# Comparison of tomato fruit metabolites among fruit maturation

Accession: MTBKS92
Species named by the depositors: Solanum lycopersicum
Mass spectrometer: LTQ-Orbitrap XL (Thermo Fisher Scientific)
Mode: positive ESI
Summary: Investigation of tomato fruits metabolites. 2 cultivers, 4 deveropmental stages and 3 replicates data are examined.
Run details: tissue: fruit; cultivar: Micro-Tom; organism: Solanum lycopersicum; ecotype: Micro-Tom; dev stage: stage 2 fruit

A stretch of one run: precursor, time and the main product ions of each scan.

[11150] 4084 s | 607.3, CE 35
mass/charge | I
:-: | :-:
607.0 | 1000

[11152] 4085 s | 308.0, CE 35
mass/charge | I
:-: | :-:
307.7 | 1000

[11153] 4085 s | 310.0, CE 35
mass/charge | I
:-: | :-:
309.7 | 1000

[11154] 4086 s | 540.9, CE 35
mass/charge | I
:-: | :-:
534.8 | 1000
522.8 | 75
326.9 | 53
523.9 | 26
541.0 | 15
525.5 | 14
536.4 | 14
509.5 | 13
537.0 | 11
491.1 | 11
328.0 | 11

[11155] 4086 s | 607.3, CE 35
mass/charge | I
:-: | :-:
607.0 | 1000

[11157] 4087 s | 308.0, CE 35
mass/charge | I
:-: | :-:
307.7 | 1000
289.8 | 2
291.0 | 1
280.0 | 1
266.7 | 1
284.8 | 1
273.2 | 1
271.2 | 1
193.8 | 1
298.2 | 1

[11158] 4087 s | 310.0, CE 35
mass/charge | I
:-: | :-:
309.7 | 1000

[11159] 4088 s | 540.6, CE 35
mass/charge | I
:-: | :-:
534.7 | 1000
522.9 | 87
326.9 | 78
535.7 | 36
525.4 | 16
509.4 | 15
522.3 | 15
541.0 | 14
523.9 | 12
536.8 | 10

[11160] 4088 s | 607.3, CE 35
mass/charge | I
:-: | :-:
607.0 | 1000

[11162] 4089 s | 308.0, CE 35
mass/charge | I
:-: | :-:
307.7 | 1000
289.8 | 1
272.3 | 1
290.8 | 1
249.8 | 1
273.0 | 1
280.0 | 1
168.9 | 1
219.7 | 1
264.0 | 1
247.9 | 1
296.9 | 1

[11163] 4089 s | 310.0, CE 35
mass/charge | I
:-: | :-:
309.7 | 1000
293.0 | 2
268.7 | 1
300.7 | 1
281.9 | 1
252.0 | 1
291.9 | 1
288.8 | 1
249.9 | 1
295.2 | 1
283.8 | 1
282.8 | 1
211.8 | 1
194.1 | 1

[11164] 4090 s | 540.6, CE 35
mass/charge | I
:-: | :-:
534.7 | 1000
522.8 | 105
326.9 | 83
535.6 | 35
536.3 | 20
491.2 | 16
541.0 | 14
523.9 | 13
525.5 | 12
533.0 | 10
